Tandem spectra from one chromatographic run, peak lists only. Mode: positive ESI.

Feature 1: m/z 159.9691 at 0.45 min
74.9530;103
113.9604;232
114.9616;107
117.9802;76
131.9706;419
141.9593;174
150.1312;85
159.9683;999

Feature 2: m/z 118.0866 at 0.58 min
116.9688;53
118.0845;999
118.1070;102
118.1218;111

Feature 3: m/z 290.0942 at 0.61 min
122.0290;143
127.0368;999
133.0557;167
203.0518;577
223.0424;208
229.0885;517
251.0675;726
252.9173;196
263.0665;244
269.0739;172

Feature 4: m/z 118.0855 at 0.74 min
90.0174;69
118.0872;999

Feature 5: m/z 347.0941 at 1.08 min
87.0327;145
121.0289;157
125.0582;124
139.0385;116
165.0611;132
181.0135;149
243.1771;248
303.1098;182
345.1327;124
347.0953;999

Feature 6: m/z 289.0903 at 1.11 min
106.0367;137
147.0466;91
173.0947;87
208.9413;91
229.0811;282
243.0421;129
244.0664;91
257.0107;116
267.9243;87
289.0908;999

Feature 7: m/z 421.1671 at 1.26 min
97.0293;129
137.0556;143
145.0523;160
187.0558;133
209.1185;143
252.0899;112
303.0595;105
403.0615;112
419.0910;119
421.1692;999

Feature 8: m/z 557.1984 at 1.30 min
85.0272;26
118.0660;41
144.0779;66
146.0609;161
159.0921;50
188.0706;927
189.0741;84
205.0969;999
206.0986;92
555.1313;86

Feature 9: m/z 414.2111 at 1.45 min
136.0634;651
145.0276;140
152.1112;129
174.0694;337
207.0755;163
215.0439;125
396.1897;170
412.0905;220
412.1504;333
414.2098;999

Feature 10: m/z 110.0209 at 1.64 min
87.0048;999
88.0244;96
95.0110;86
96.0084;609
96.0917;56
99.0125;84
105.0165;165
110.0178;58

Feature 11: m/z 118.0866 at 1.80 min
85.9462;45
98.0846;160
115.0536;119
118.0838;999

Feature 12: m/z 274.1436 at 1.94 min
115.0563;168
172.0741;228
174.0275;163
187.0625;168
202.0854;847
210.0863;195
226.0857;271
256.1356;999
257.1371;255
259.0955;293

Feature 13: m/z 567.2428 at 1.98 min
207.0639;95
259.1183;236
260.1230;126
301.1395;95
302.1229;162
337.1063;118
439.1855;84
481.2056;531
482.2074;154
567.2404;999

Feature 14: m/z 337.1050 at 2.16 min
81.0338;48
91.0539;263
127.0384;206
145.0665;28
165.0549;27
176.0435;28
176.0813;28
231.0466;50
263.0939;28
337.1041;999

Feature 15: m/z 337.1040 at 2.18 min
126.0645;68
127.0396;161
207.1098;48
254.2155;68
262.1173;48
263.0028;59
313.0671;46
317.1197;49
326.0728;71
337.1039;999

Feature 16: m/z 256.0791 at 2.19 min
98.9756;333
141.0539;217
147.1129;507
189.1225;224
191.0214;333
219.0350;253
227.0694;550
229.0473;999
244.0749;485
244.9963;478

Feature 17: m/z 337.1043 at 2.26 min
86.0992;72
151.0924;58
181.0544;75
194.0435;61
197.0737;64
277.1458;58
313.1232;80
315.0302;61
322.0679;53
337.1047;999

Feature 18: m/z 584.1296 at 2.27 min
283.0613;101
313.0717;474
335.0520;101
369.0310;130
405.0428;199
437.0886;248
455.0971;380
467.1017;109
565.1671;168
584.1276;999

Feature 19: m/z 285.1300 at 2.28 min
97.0278;90
109.1022;79
119.0852;96
123.1187;86
215.0431;114
229.0652;72
237.0292;69
249.1481;134
253.9089;69
285.1297;999

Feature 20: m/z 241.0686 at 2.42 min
76.0413;51
83.0089;29
111.0475;47
175.0477;59
181.0459;173
187.0561;35
203.0822;46
223.0916;35
231.0296;30
241.0704;999

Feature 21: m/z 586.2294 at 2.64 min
147.0435;60
175.0388;163
176.0426;62
200.1054;81
202.0898;62
207.0665;109
218.1172;320
380.1721;874
381.1738;99
586.2296;999

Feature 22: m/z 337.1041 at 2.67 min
86.0940;80
146.9725;110
207.0713;122
232.9950;101
271.0596;190
272.0624;86
291.0888;95
301.1064;175
318.0705;74
337.1036;999

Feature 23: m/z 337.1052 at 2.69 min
129.9420;53
161.0617;49
179.0238;67
249.0473;51
269.0464;55
271.0603;150
272.0679;57
319.1760;53
330.7232;67
337.1060;999

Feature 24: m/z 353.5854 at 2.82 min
177.0086;146
207.0774;115
214.9898;125
258.0485;173
258.9409;132
269.0029;119
286.0475;169
301.0698;999
302.0694;220
333.0717;359

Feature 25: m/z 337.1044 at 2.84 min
85.0306;126
134.0124;84
163.0415;71
165.1617;81
189.0533;81
227.0698;68
243.0626;58
289.0481;58
317.1322;107
337.1040;999

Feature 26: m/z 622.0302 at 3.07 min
145.0432;58
238.1171;65
271.1289;60
313.0937;58
317.0710;183
318.1026;89
321.2324;80
365.1448;116
483.1270;62
622.0307;999

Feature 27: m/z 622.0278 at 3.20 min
167.1268;77
207.0629;147
311.9482;88
315.0945;83
329.9557;68
331.9637;79
381.1875;68
424.1139;72
468.9538;77
622.0279;999

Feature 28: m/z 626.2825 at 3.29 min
147.0470;39
175.0383;211
177.0953;37
207.0640;999
208.0689;137
368.1354;35
369.1177;208
370.1347;35
409.1063;48
623.0475;48

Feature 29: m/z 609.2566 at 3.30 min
175.0399;225
207.0658;999
208.0681;200
209.0699;61
225.0769;78
301.0695;116
303.0912;51
349.1423;75
369.1177;242
370.1189;117

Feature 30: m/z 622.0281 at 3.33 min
175.0383;132
177.0503;97
207.0652;152
303.0835;127
303.2217;103
321.2394;132
337.0963;99
349.9593;117
357.2712;103
622.0301;999

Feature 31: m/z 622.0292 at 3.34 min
149.1330;85
207.0650;376
303.0845;97
317.2196;83
354.2188;102
375.0865;80
477.0500;80
519.9990;116
619.2412;113
622.0297;999

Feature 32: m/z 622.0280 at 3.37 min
158.9721;67
175.0362;67
207.0694;174
215.0689;67
289.9440;133
303.2521;76
439.2144;65
539.9996;74
558.0072;74
622.0270;999

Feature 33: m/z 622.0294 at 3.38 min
207.9781;156
248.9755;87
268.9916;82
303.2368;103
329.1181;87
393.1404;90
596.5453;90
620.2086;108
620.2985;85
622.0275;999

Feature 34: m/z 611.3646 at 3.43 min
127.0404;246
271.2438;299
289.2498;335
291.2685;382
303.0847;230
307.2574;446
309.2779;534
325.2794;249
327.2910;999
345.3027;446

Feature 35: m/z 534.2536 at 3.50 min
95.0537;148
125.0580;291
143.0718;166
149.0974;182
191.1055;216
215.0992;174
233.1152;787
251.1290;999
259.0986;269
413.1862;541

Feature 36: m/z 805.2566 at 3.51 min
149.0601;323
153.0180;550
153.0563;441
179.0347;331
195.0306;305
195.0676;445
479.1440;244
495.1272;305
496.1316;270
497.1478;999

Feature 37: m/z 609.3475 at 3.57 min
135.1171;173
207.0666;243
289.2531;370
305.2456;271
307.2664;999
323.2574;350
325.2740;613
343.2877;352
349.1349;175
555.3207;290

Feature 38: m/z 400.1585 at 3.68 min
116.0516;163
134.0582;999
140.0723;123
257.0367;111
296.1116;476
298.0863;186
308.1652;107
333.2521;151
379.0645;147
400.1609;262

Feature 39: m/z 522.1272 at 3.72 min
83.0526;44
200.0694;50
231.0450;126
259.0449;52
259.1057;51
273.8679;52
274.0719;999
274.1116;48
275.0703;91
522.1230;508

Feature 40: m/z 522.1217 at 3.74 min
173.1616;109
197.1353;89
274.0714;999
275.0777;96
300.1593;89
331.0423;94
344.6559;94
446.8333;114
507.4966;253
522.1266;632

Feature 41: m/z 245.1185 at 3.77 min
131.0499;409
144.0614;125
162.0658;84
177.0464;112
186.0643;125
189.0579;153
202.0784;144
216.0766;98
229.1357;93
245.1198;999

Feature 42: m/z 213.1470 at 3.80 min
101.0575;62
213.1472;999

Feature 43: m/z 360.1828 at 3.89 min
85.0294;390
148.0422;268
163.0740;999
177.0274;292
235.1669;341
301.0741;365
314.0363;560
329.0264;280
329.0644;804
344.0902;304

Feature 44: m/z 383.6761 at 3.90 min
261.0905;26
298.1232;25
313.1405;23
332.6534;23
368.6719;43
369.6862;67
370.1836;32
374.6722;133
375.1699;33
383.6769;999

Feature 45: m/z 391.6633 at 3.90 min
298.0767;100
309.1231;115
313.1244;134
326.1198;93
352.0591;109
354.6667;96
369.1523;140
376.6542;96
382.6589;112
391.6620;999

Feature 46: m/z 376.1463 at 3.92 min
130.0656;152
151.0386;27
170.0586;45
188.0454;26
219.0694;26
261.0561;29
329.0378;29
339.1447;28
354.1341;31
376.1476;999

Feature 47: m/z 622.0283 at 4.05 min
182.1098;102
185.1357;129
329.9627;116
367.2115;129
393.9667;116
446.7724;110
452.1230;97
540.0003;110
558.0339;124
622.0287;999

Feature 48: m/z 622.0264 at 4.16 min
165.9373;87
189.0250;89
382.4636;95
477.9811;95
540.0112;154
550.1465;89
577.1743;165
612.0530;95
619.2828;109
622.0321;999

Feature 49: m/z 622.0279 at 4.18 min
109.1005;63
253.1501;77
269.9385;67
321.2456;96
355.2805;75
363.2052;79
415.9741;110
540.0117;86
587.2020;67
622.0322;999

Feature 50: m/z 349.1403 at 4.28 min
218.1155;117
245.0906;105
264.9010;113
268.9710;121
288.1238;133
306.0392;93
323.2124;109
338.0628;97
347.1545;186
349.1429;999

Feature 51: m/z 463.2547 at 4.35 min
161.1326;187
179.1411;73
215.1763;95
305.1728;233
306.1750;98
323.1848;459
341.1598;85
341.1955;999
342.1977;143
359.2076;193

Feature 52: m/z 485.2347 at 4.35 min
202.1617;64
207.0571;58
257.1607;64
302.0685;77
347.1903;58
381.1966;66
399.1957;660
400.2016;137
469.1690;69
485.2353;999

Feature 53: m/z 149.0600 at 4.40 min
102.9720;139
125.5221;88
149.0604;999

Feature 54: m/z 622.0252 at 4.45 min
122.0010;77
248.9179;100
281.0838;100
291.9449;84
319.2610;80
331.9585;130
374.2455;77
571.0272;127
585.1243;80
622.0334;999

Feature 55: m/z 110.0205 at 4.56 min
78.0004;143
86.0059;131
87.0056;999
96.0088;253
98.0124;118
100.0279;110
105.0154;291
106.0127;126

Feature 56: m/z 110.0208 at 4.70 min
87.0055;999
96.0101;570
96.1240;342
98.0163;254
99.0112;815

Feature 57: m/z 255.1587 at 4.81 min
125.0577;128
135.0801;115
139.0757;137
167.1402;128
173.0583;101
183.0904;92
195.1397;999
209.1117;105
212.9752;101
237.2215;92

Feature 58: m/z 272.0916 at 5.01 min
126.1522;87
172.0534;107
172.0797;84
192.9118;87
195.1408;110
210.9016;103
214.0443;84
229.0648;91
257.0691;479
272.0951;999

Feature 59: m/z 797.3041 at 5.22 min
395.0709;79
395.1676;999
396.1697;151
397.1730;26
425.1230;181
426.1197;49

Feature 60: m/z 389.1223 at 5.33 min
165.0782;70
191.0654;49
271.0514;50
310.0827;63
313.0673;109
316.0540;55
331.0819;277
341.0662;53
374.1028;79
389.1266;999

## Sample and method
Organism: Citrus sinensis
Instrument: maXis 4G
Preparation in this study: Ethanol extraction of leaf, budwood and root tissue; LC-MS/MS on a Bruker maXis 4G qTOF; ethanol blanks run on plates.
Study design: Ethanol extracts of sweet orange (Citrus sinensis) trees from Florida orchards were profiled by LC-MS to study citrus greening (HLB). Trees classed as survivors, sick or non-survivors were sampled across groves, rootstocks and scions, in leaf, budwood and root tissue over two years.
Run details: disease rating: 1; genotype: rootstock Swingle; strain: Hamlin scion; material: Leaf; health: Survivor; extract: ethanol; setting: orchard grove
Title: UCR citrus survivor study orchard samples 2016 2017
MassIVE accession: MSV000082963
